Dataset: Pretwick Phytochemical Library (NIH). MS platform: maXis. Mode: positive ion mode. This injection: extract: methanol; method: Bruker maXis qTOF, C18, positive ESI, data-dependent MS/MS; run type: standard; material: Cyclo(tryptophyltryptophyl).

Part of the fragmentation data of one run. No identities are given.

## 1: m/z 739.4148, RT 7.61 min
mz | Rel. Int.
----- | -----
144.078 | 83
149.934 | 90
166.866 | 81
179.029 | 64
190.940 | 62
195.024 | 79
209.938 | 62
220.078 | 76
221.074 | 62
223.026 | 64
223.094 | 76
239.089 | 127
242.937 | 64
251.088 | 68
252.088 | 84
301.194 | 69
311.301 | 96
369.385 | 78
381.296 | 1000
382.298 | 245
494.478 | 73
737.498 | 147

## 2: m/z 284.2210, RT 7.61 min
mz | Rel. Int.
----- | -----
115.056 | 766
115.965 | 574
149.856 | 213
158.156 | 894
161.071 | 766
183.183 | 979
200.197 | 766
206.878 | 702
208.202 | 1000
209.756 | 638

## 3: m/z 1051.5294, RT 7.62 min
mz | Rel. Int.
----- | -----
537.393 | 1000
538.397 | 370
539.395 | 113

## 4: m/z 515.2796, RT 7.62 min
mz | Rel. Int.
----- | -----
104.999 | 180
109.106 | 104
115.019 | 127
133.034 | 307
143.018 | 1000
144.019 | 172
145.010 | 144
156.945 | 130
158.961 | 101
161.028 | 152
165.109 | 96
211.970 | 144
227.182 | 124
243.145 | 144
259.162 | 99
261.165 | 149
284.292 | 115
329.117 | 107
402.214 | 161
482.820 | 104
498.282 | 130
513.403 | 144

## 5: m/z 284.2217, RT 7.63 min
mz | Rel. Int.
----- | -----
102.088 | 1000
114.095 | 1000
144.992 | 456
200.194 | 158
228.224 | 544
282.226 | 825

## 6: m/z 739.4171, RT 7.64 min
mz | Rel. Int.
----- | -----
129.987 | 277
133.977 | 290
226.948 | 271
257.084 | 258
292.158 | 297
301.152 | 381
324.673 | 271
369.316 | 297
372.171 | 264
381.294 | 936
382.307 | 1000
385.226 | 484
385.236 | 413
386.227 | 374
414.833 | 271
435.282 | 342
699.453 | 290
735.477 | 562
735.552 | 342
735.730 | 310
736.516 | 394
737.496 | 761

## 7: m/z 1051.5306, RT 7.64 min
mz | Rel. Int.
----- | -----
537.393 | 1000
538.397 | 442
539.394 | 125

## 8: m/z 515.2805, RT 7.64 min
mz | Rel. Int.
----- | -----
97.127 | 205
107.962 | 160
114.996 | 160
115.024 | 122
143.017 | 1000
144.019 | 338
144.920 | 114
145.011 | 175
172.120 | 122
184.891 | 148
187.074 | 156
199.002 | 202
215.181 | 175
242.931 | 179
284.813 | 148
337.053 | 145
354.280 | 152
371.906 | 122
398.062 | 141
418.403 | 198
456.805 | 137
513.285 | 163

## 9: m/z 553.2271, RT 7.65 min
mz | Rel. Int.
----- | -----
129.985 | 299
182.890 | 338
184.887 | 240
241.175 | 182
265.000 | 273
278.905 | 175
296.203 | 227
320.861 | 221
327.181 | 227
357.193 | 325
362.266 | 195
371.208 | 286
384.172 | 156
399.357 | 175
407.287 | 162
467.299 | 188
544.859 | 182
550.397 | 344
550.453 | 182
550.616 | 1000
551.339 | 266
551.368 | 448

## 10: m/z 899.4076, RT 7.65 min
mz | Rel. Int.
----- | -----
123.081 | 54
184.884 | 41
216.910 | 49
256.162 | 42
258.314 | 46
265.959 | 42
283.685 | 43
337.923 | 46
379.222 | 43
385.232 | 166
530.682 | 53
537.131 | 44
537.392 | 1000
537.489 | 45
538.393 | 272
539.397 | 268
540.401 | 81
587.289 | 56
599.930 | 43
690.591 | 48
771.752 | 49
897.590 | 45

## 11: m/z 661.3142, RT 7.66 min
mz | Rel. Int.
----- | -----
138.008 | 505
178.962 | 311
184.887 | 1000
185.878 | 359
220.979 | 350
233.899 | 311
283.273 | 359
298.265 | 330
346.917 | 446
392.293 | 330
430.272 | 427
495.979 | 301
537.392 | 388
553.366 | 466
561.358 | 340
567.752 | 418
571.347 | 350
576.420 | 398
620.415 | 446
644.585 | 320
658.407 | 573
658.519 | 301

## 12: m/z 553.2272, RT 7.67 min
mz | Rel. Int.
----- | -----
135.009 | 533
140.960 | 359
157.072 | 391
298.341 | 435
303.152 | 467
321.193 | 413
344.134 | 413
347.784 | 467
356.223 | 370
358.330 | 348
369.205 | 837
413.929 | 370
421.294 | 402
478.303 | 413
484.307 | 380
527.934 | 424
546.440 | 609
550.364 | 380
550.626 | 1000
551.139 | 380
551.328 | 500
551.634 | 957

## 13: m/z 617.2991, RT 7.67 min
mz | Rel. Int.
----- | -----
94.958 | 382
184.885 | 963
196.952 | 373
211.964 | 464
216.980 | 409
220.973 | 364
226.885 | 345
240.959 | 1000
242.960 | 573
245.952 | 355
250.968 | 409
331.120 | 364
410.164 | 382
431.341 | 391
462.202 | 355
481.150 | 464
571.437 | 345
577.333 | 409
579.325 | 864
583.359 | 418
614.673 | 345
615.418 | 364

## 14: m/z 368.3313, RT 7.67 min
mz | Rel. Int.
----- | -----
141.076 | 387
171.979 | 400
213.813 | 453
227.842 | 453
229.133 | 67
261.838 | 453
283.018 | 480
287.202 | 493
311.223 | 627
320.188 | 320
324.322 | 1000
325.318 | 360

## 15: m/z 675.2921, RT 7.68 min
mz | Rel. Int.
----- | -----
145.099 | 527
164.922 | 548
173.129 | 430
180.943 | 527
184.887 | 430
247.130 | 451
265.950 | 537
283.105 | 419
358.149 | 430
361.180 | 484
364.885 | 451
432.959 | 505
453.218 | 419
530.576 | 495
537.389 | 795
538.397 | 1000
538.495 | 430
539.451 | 537
539.974 | 537
592.538 | 473
633.435 | 677
642.428 | 441

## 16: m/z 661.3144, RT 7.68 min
mz | Rel. Int.
----- | -----
172.115 | 792
177.119 | 792
184.889 | 641
186.837 | 849
226.963 | 1000
275.892 | 830
280.259 | 774
281.113 | 905
284.266 | 736
301.145 | 679
320.861 | 679
329.084 | 641
329.117 | 660
330.903 | 849
361.259 | 754
483.668 | 754
495.276 | 717
496.320 | 679
573.156 | 717
601.715 | 754
620.395 | 736
659.449 | 623

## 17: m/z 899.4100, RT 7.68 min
mz | Rel. Int.
----- | -----
129.095 | 118
133.087 | 102
163.937 | 111
216.921 | 121
246.961 | 109
329.232 | 100
352.906 | 100
385.205 | 121
385.236 | 142
386.246 | 123
406.271 | 95
424.971 | 95
475.218 | 95
537.396 | 1000
538.396 | 775
539.392 | 225
540.402 | 147
541.404 | 97
620.796 | 109
769.652 | 95
808.000 | 102
896.588 | 95

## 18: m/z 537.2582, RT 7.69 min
mz | Rel. Int.
----- | -----
112.027 | 581
122.101 | 595
158.116 | 689
197.987 | 743
216.924 | 676
236.126 | 770
282.285 | 865
283.346 | 608
293.203 | 595
295.183 | 689
368.879 | 648
369.212 | 1000
370.217 | 581
370.900 | 540
386.422 | 865
404.080 | 648
430.053 | 703
478.495 | 743
485.666 | 703
494.132 | 581
534.348 | 568
537.259 | 595

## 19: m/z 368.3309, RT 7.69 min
mz | Rel. Int.
----- | -----
113.098 | 918
184.878 | 898
185.141 | 327
187.188 | 469
195.071 | 245
244.005 | 510
279.793 | 918
324.320 | 694
356.129 | 428
366.247 | 1000

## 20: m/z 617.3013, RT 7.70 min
mz | Rel. Int.
----- | -----
111.040 | 333
120.942 | 349
153.025 | 325
160.939 | 412
163.935 | 349
168.935 | 373
190.976 | 349
196.946 | 389
208.978 | 325
233.014 | 341
236.983 | 373
240.962 | 1000
242.952 | 627
243.949 | 555
257.112 | 452
410.143 | 389
411.138 | 683
421.168 | 317
577.328 | 841
578.330 | 349
579.368 | 468
579.549 | 357

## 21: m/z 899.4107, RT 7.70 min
mz | Rel. Int.
----- | -----
173.113 | 90
173.950 | 94
184.881 | 94
269.157 | 94
270.969 | 83
357.174 | 96
383.201 | 103
385.178 | 99
385.220 | 123
388.879 | 96
406.757 | 103
407.114 | 79
437.193 | 88
456.150 | 92
464.661 | 92
536.377 | 96
537.395 | 1000
538.396 | 643
538.448 | 81
539.389 | 228
805.902 | 123
897.720 | 94

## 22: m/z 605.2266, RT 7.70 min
mz | Rel. Int.
----- | -----
179.001 | 151
179.997 | 127
185.892 | 155
198.003 | 175
198.996 | 187
213.002 | 147
229.000 | 135
260.911 | 258
283.260 | 151
295.303 | 127
324.120 | 127
414.771 | 214
481.783 | 147
536.935 | 131
537.390 | 1000
538.397 | 266
540.399 | 210
552.355 | 163
583.239 | 151
601.451 | 151
603.401 | 250
603.442 | 266

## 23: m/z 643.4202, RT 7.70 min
mz | Rel. Int.
----- | -----
120.960 | 411
121.015 | 813
130.157 | 439
137.007 | 1000
138.008 | 486
152.999 | 598
155.016 | 430
158.961 | 598
161.048 | 486
171.019 | 421
255.245 | 439
265.833 | 439
271.155 | 421
284.253 | 421
311.290 | 402
371.167 | 701
391.288 | 729
403.720 | 458
538.397 | 439
576.849 | 393
624.013 | 542
641.440 | 486

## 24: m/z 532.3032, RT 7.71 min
mz | Rel. Int.
----- | -----
115.024 | 468
131.051 | 519
143.017 | 1000
149.033 | 557
151.071 | 468
161.030 | 443
164.994 | 582
173.079 | 443
194.047 | 683
265.921 | 544
285.034 | 519
313.048 | 443
331.123 | 456
369.198 | 531
395.180 | 531
405.217 | 721
419.010 | 468
488.323 | 506
510.727 | 531
529.364 | 848
530.374 | 569
530.421 | 582

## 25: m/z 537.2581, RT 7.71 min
mz | Rel. Int.
----- | -----
114.977 | 606
184.900 | 690
185.883 | 648
187.216 | 747
217.079 | 634
291.818 | 747
305.739 | 634
326.191 | 690
334.078 | 606
356.700 | 606
361.074 | 676
369.197 | 916
370.212 | 1000
402.849 | 606
412.178 | 606
427.309 | 606
427.893 | 620
428.058 | 620
433.722 | 789
442.779 | 873
528.703 | 634
535.635 | 747

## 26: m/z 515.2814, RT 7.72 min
mz | Rel. Int.
----- | -----
105.000 | 205
105.920 | 64
107.105 | 67
115.022 | 308
116.022 | 74
119.019 | 69
122.105 | 79
123.119 | 65
125.019 | 67
133.031 | 88
135.004 | 74
139.116 | 79
143.017 | 1000
144.017 | 120
145.009 | 77
161.023 | 136
196.062 | 62
301.215 | 55
381.194 | 59
484.101 | 55
512.523 | 57
513.416 | 64

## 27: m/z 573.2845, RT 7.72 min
mz | Rel. Int.
----- | -----
95.088 | 945
128.086 | 727
184.878 | 600
208.128 | 800
208.823 | 545
226.948 | 491
240.952 | 654
260.009 | 618
312.316 | 673
320.131 | 1000
346.783 | 709
409.153 | 928
453.964 | 491
462.202 | 763
462.283 | 727
492.038 | 636
530.127 | 800
531.989 | 509
537.309 | 673
538.273 | 636
571.352 | 509
571.385 | 673

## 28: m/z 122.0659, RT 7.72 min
mz | Rel. Int.
----- | -----
106.064 | 1000
107.072 | 953
108.077 | 93
120.084 | 551

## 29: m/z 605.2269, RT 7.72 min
mz | Rel. Int.
----- | -----
164.989 | 172
166.986 | 193
179.005 | 219
184.895 | 185
216.968 | 197
233.127 | 180
263.115 | 202
283.253 | 189
299.080 | 159
371.169 | 159
452.705 | 227
463.281 | 172
466.061 | 193
525.354 | 240
537.392 | 1000
538.391 | 657
539.388 | 352
540.425 | 236
540.557 | 159
549.258 | 189
603.412 | 288
603.464 | 258

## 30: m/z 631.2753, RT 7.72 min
mz | Rel. Int.
----- | -----
134.995 | 354
146.927 | 424
158.966 | 1000
181.085 | 354
184.884 | 454
191.037 | 454
194.921 | 404
211.237 | 495
251.088 | 505
259.938 | 384
287.054 | 343
290.141 | 333
372.174 | 343
388.142 | 313
560.948 | 444
585.448 | 333
596.435 | 384
598.371 | 404
628.417 | 515
628.621 | 333
628.901 | 454
629.455 | 313

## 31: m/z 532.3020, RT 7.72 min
mz | Rel. Int.
----- | -----
143.015 | 716
144.015 | 256
145.021 | 156
165.857 | 171
191.031 | 261
277.173 | 147
282.972 | 152
293.220 | 251
311.009 | 171
369.209 | 161
392.344 | 147
425.311 | 152
487.316 | 171
496.258 | 152
497.332 | 256
513.132 | 185
522.319 | 175
529.402 | 1000
529.531 | 133
529.824 | 166
530.347 | 133
530.408 | 635

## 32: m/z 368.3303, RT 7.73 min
mz | Rel. Int.
----- | -----
179.202 | 792
195.002 | 170
238.048 | 1000
243.110 | 189
260.041 | 736
266.996 | 660
290.270 | 189
314.293 | 1000
324.329 | 868

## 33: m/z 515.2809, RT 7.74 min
mz | Rel. Int.
----- | -----
105.001 | 348
105.998 | 76
106.996 | 73
114.106 | 62
115.021 | 373
116.053 | 56
117.022 | 82
117.058 | 68
133.032 | 113
142.912 | 70
143.016 | 1000
144.020 | 168
145.014 | 76
158.963 | 47
161.033 | 67
175.951 | 50
226.954 | 64
243.943 | 56
269.245 | 50
290.029 | 65
472.100 | 51
475.041 | 70

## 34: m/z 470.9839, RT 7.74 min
mz | Rel. Int.
----- | -----
107.035 | 56
108.084 | 60
113.870 | 62
116.054 | 271
117.052 | 60
128.142 | 76
128.957 | 66
142.952 | 66
160.001 | 69
164.953 | 63
165.122 | 72
172.115 | 1000
173.118 | 135
174.113 | 99
174.986 | 53
184.889 | 58
204.082 | 76
218.010 | 66
254.966 | 58
268.012 | 75
270.252 | 52
286.032 | 59

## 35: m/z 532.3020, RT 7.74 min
mz | Rel. Int.
----- | -----
107.960 | 146
115.021 | 175
142.874 | 183
143.012 | 435
143.872 | 171
144.017 | 260
145.988 | 167
158.094 | 142
165.053 | 171
196.969 | 195
262.115 | 195
293.231 | 150
342.247 | 163
381.307 | 179
444.339 | 159
460.010 | 171
482.387 | 211
495.332 | 159
508.127 | 163
529.402 | 1000
530.374 | 187
530.417 | 455

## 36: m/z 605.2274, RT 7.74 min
mz | Rel. Int.
----- | -----
107.002 | 120
166.085 | 138
175.953 | 135
179.005 | 128
185.887 | 90
192.926 | 90
194.843 | 141
194.984 | 118
198.023 | 110
200.949 | 97
214.984 | 123
263.125 | 115
269.020 | 90
298.097 | 223
394.413 | 100
537.391 | 1000
538.396 | 258
538.611 | 95
539.400 | 151
585.593 | 151
603.405 | 159
603.413 | 151

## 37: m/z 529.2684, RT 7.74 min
mz | Rel. Int.
----- | -----
105.002 | 753
128.952 | 521
133.034 | 671
140.137 | 534
142.957 | 657
143.017 | 1000
148.114 | 712
187.110 | 712
191.105 | 452
219.989 | 630
285.028 | 685
311.284 | 397
344.205 | 534
347.796 | 726
373.847 | 493
496.338 | 521
497.297 | 685
508.477 | 548
511.407 | 425
521.920 | 384
526.294 | 548
527.291 | 959

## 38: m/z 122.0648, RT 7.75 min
mz | Rel. Int.
----- | -----
101.031 | 243
106.063 | 388
107.074 | 1000

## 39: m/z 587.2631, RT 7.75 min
mz | Rel. Int.
----- | -----
129.992 | 585
142.936 | 585
200.020 | 736
200.155 | 1000
226.954 | 793
227.128 | 604
260.921 | 566
309.317 | 793
318.850 | 660
335.338 | 604
356.749 | 736
368.674 | 811
507.333 | 962
519.250 | 490
521.384 | 566
542.400 | 490
545.380 | 943
556.714 | 698
584.365 | 736
585.159 | 585
585.333 | 528
585.463 | 566

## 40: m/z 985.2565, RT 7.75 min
mz | Rel. Int.
----- | -----
116.053 | 299
119.159 | 47
128.146 | 54
169.079 | 45
171.218 | 43
172.115 | 634
173.118 | 108
174.114 | 71
270.014 | 59
286.038 | 162
288.031 | 104
395.159 | 44
437.177 | 43
451.347 | 44
469.293 | 42
471.041 | 42
471.104 | 1000
472.106 | 335
473.101 | 878
474.102 | 220
475.103 | 139
575.799 | 46

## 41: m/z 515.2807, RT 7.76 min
mz | Rel. Int.
----- | -----
97.105 | 55
98.094 | 64
103.902 | 53
104.902 | 64
105.000 | 114
106.996 | 57
107.972 | 60
115.021 | 342
115.101 | 63
118.044 | 59
133.048 | 62
143.015 | 1000
145.013 | 120
161.025 | 91
172.112 | 55
173.147 | 59
184.897 | 75
215.198 | 57
227.200 | 68
268.041 | 58
289.050 | 75
301.809 | 58

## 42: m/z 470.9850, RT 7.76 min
mz | Rel. Int.
----- | -----
113.045 | 48
115.886 | 44
115.954 | 48
116.052 | 586
117.058 | 97
119.009 | 46
128.142 | 88
128.164 | 53
141.957 | 61
143.009 | 48
144.099 | 58
146.007 | 45
147.993 | 51
166.126 | 47
172.083 | 44
172.115 | 1000
173.116 | 198
174.111 | 114
175.130 | 49
180.975 | 54
286.035 | 81
288.041 | 76

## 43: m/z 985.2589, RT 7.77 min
mz | Rel. Int.
----- | -----
113.946 | 32
116.053 | 201
128.145 | 63
129.145 | 32
129.987 | 53
172.011 | 31
172.114 | 592
173.116 | 110
174.114 | 53
268.024 | 46
286.034 | 98
373.097 | 34
441.252 | 41
458.517 | 34
462.180 | 31
471.103 | 1000
472.102 | 187
473.101 | 534
474.105 | 163
474.828 | 31
475.101 | 80
537.396 | 63

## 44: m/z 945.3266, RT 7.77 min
mz | Rel. Int.
----- | -----
116.051 | 188
158.962 | 190
172.118 | 148
184.900 | 106
206.168 | 98
226.950 | 177
227.074 | 178
252.879 | 119
294.934 | 106
371.152 | 98
385.191 | 96
400.097 | 84
423.397 | 100
431.162 | 236
433.152 | 104
434.168 | 84
473.099 | 92
534.549 | 84
537.392 | 1000
538.130 | 83
538.392 | 392
539.390 | 102

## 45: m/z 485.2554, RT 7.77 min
mz | Rel. Int.
----- | -----
106.051 | 653
157.816 | 449
197.858 | 347
251.012 | 980
275.988 | 388
284.804 | 939
289.050 | 388
318.800 | 1000
319.092 | 408
391.222 | 531
422.239 | 633
455.882 | 959
480.103 | 674
483.427 | 755

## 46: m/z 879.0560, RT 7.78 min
mz | Rel. Int.
----- | -----
116.053 | 157
128.143 | 41
172.115 | 495
173.117 | 51
174.113 | 30
268.025 | 49
286.034 | 58
288.035 | 32
471.104 | 1000
472.105 | 206
473.101 | 537
474.104 | 115
475.096 | 44

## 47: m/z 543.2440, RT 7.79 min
mz | Rel. Int.
----- | -----
162.936 | 448
165.931 | 320
180.903 | 320
180.949 | 328
182.897 | 392
182.943 | 344
189.020 | 456
193.054 | 376
204.978 | 352
209.050 | 744
231.001 | 408
253.148 | 392
259.041 | 408
276.064 | 376
287.061 | 344
326.364 | 368
330.139 | 320
403.148 | 504
434.460 | 344
539.407 | 424
540.404 | 1000
541.397 | 856

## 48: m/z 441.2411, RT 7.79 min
mz | Rel. Int.
----- | -----
100.085 | 192
184.894 | 1000
197.030 | 269
247.246 | 769
312.179 | 250
371.165 | 961
373.158 | 731
385.171 | 596
419.218 | 558
438.234 | 673
439.314 | 731

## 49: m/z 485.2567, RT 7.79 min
mz | Rel. Int.
----- | -----
156.138 | 851
205.777 | 511
227.794 | 106
291.033 | 1000
321.146 | 979
323.920 | 745
331.790 | 681
332.995 | 787
374.120 | 851
385.234 | 915
405.293 | 702
443.294 | 277
447.301 | 660
478.765 | 425
482.246 | 596
482.303 | 681
483.012 | 425
483.248 | 617
483.335 | 936

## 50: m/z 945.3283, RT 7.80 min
mz | Rel. Int.
----- | -----
156.990 | 134
158.963 | 177
170.812 | 163
172.110 | 219
212.982 | 134
226.953 | 314
227.081 | 159
227.203 | 134
227.950 | 233
279.271 | 148
309.001 | 138
386.332 | 173
393.824 | 201
427.202 | 145
431.174 | 403
433.208 | 141
433.282 | 141
513.794 | 148
526.906 | 134
537.393 | 1000
538.393 | 389
713.827 | 177

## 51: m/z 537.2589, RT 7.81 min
mz | Rel. Int.
----- | -----
111.121 | 440
155.825 | 491
165.063 | 526
190.770 | 491
198.023 | 491
239.983 | 483
244.167 | 465
270.111 | 414
337.813 | 440
338.286 | 414
340.236 | 448
362.243 | 465
369.198 | 1000
394.456 | 448
400.922 | 414
416.984 | 500
430.396 | 440
447.987 | 414
462.296 | 422
470.907 | 422
499.847 | 500
534.710 | 526

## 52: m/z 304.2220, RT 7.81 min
mz | Rel. Int.
----- | -----
212.239 | 1000
213.243 | 348
214.944 | 219
232.092 | 159
290.086 | 177

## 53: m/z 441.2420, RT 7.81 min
mz | Rel. Int.
----- | -----
134.999 | 528
185.886 | 782
216.101 | 564
234.213 | 91
249.300 | 509
322.911 | 746
438.497 | 400
439.243 | 1000

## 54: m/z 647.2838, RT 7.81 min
mz | Rel. Int.
----- | -----
115.077 | 803
121.012 | 1000
132.101 | 637
137.002 | 637
150.065 | 637
155.986 | 667
162.942 | 788
172.120 | 727
190.113 | 637
211.058 | 667
229.073 | 758
339.300 | 773
366.796 | 924
391.300 | 773
453.349 | 667
502.043 | 803
532.420 | 667
535.321 | 773
538.387 | 773
576.874 | 697
626.532 | 788
645.504 | 864

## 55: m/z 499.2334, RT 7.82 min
mz | Rel. Int.
----- | -----
111.077 | 625
127.076 | 653
158.962 | 1000
184.892 | 458
226.951 | 555
244.960 | 916
252.968 | 528
285.071 | 666
307.115 | 666
350.246 | 69
358.123 | 458
371.296 | 486
394.077 | 666
399.196 | 125
401.404 | 278
405.802 | 611
415.392 | 264
421.989 | 625
453.379 | 514
454.357 | 444
496.511 | 292
497.314 | 528

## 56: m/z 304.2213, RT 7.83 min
mz | Rel. Int.
----- | -----
104.911 | 67
143.000 | 274
150.957 | 171
187.099 | 281
212.233 | 1000
213.250 | 226
216.069 | 98
248.073 | 152
258.115 | 183
273.140 | 232

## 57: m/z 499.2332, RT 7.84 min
mz | Rel. Int.
----- | -----
132.977 | 796
140.139 | 918
158.966 | 388
167.942 | 816
184.892 | 898
243.023 | 735
249.259 | 1000
251.050 | 510
275.109 | 959
300.276 | 898
333.180 | 877
374.362 | 673
378.413 | 979
429.232 | 571
432.036 | 571
433.191 | 857
446.010 | 816
453.923 | 102
454.341 | 775
467.531 | 796
497.372 | 857

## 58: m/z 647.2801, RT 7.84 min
mz | Rel. Int.
----- | -----
104.986 | 421
121.065 | 357
122.019 | 437
123.012 | 428
130.103 | 365
130.128 | 405
130.158 | 357
134.071 | 405
139.006 | 428
157.999 | 373
165.165 | 333
172.983 | 421
180.900 | 357
199.114 | 341
287.020 | 341
350.164 | 357
423.189 | 389
535.324 | 1000
536.328 | 341
537.395 | 524
538.389 | 548
588.447 | 508

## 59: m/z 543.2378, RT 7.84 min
mz | Rel. Int.
----- | -----
118.922 | 675
158.971 | 546
162.940 | 675
180.951 | 507
194.917 | 598
197.967 | 610
210.975 | 610
219.000 | 1000
219.983 | 507
220.988 | 546
221.225 | 572
222.951 | 519
223.100 | 533
225.882 | 572
236.987 | 598
240.156 | 637
250.933 | 649
278.058 | 519
331.094 | 740
403.180 | 533
452.976 | 519
540.391 | 780

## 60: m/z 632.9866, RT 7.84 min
mz | Rel. Int.
----- | -----
105.068 | 610
118.099 | 662
158.971 | 636
208.041 | 662
209.038 | 689
225.040 | 1000
258.007 | 584
266.997 | 533
283.053 | 520
302.058 | 467
310.313 | 507
342.004 | 480
380.246 | 727
402.334 | 701
453.209 | 467
557.992 | 649
587.419 | 533
597.354 | 675
598.372 | 546
599.462 | 533
630.099 | 689
630.389 | 689

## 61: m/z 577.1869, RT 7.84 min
mz | Rel. Int.
----- | -----
143.019 | 179
150.927 | 458
168.931 | 264
194.963 | 194
222.942 | 159
240.957 | 1000
242.955 | 537
277.216 | 199
288.269 | 159
326.371 | 159
329.077 | 224
363.332 | 179
382.158 | 184
411.150 | 194
496.103 | 259
500.381 | 219
533.344 | 234
573.440 | 214
574.358 | 174
575.341 | 189
575.391 | 174
575.437 | 194

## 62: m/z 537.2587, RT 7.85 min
mz | Rel. Int.
----- | -----
115.022 | 133
175.054 | 144
196.020 | 138
273.959 | 135
299.060 | 144
339.106 | 130
369.206 | 1000
370.212 | 138
375.010 | 141
375.893 | 152
397.050 | 152
399.310 | 149
402.350 | 133
431.425 | 144
433.904 | 141
439.169 | 141
480.858 | 177
513.615 | 166
522.666 | 138
523.321 | 141
526.381 | 149
534.330 | 166

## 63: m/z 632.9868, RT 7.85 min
mz | Rel. Int.
----- | -----
116.113 | 791
118.088 | 627
122.101 | 716
131.887 | 657
161.103 | 746
184.925 | 642
223.064 | 836
225.069 | 523
226.966 | 926
237.094 | 672
259.124 | 523
287.005 | 627
288.006 | 881
357.069 | 1000
359.073 | 523
359.156 | 582
396.210 | 552
481.273 | 642
533.620 | 970
585.448 | 776
631.384 | 538
631.447 | 881
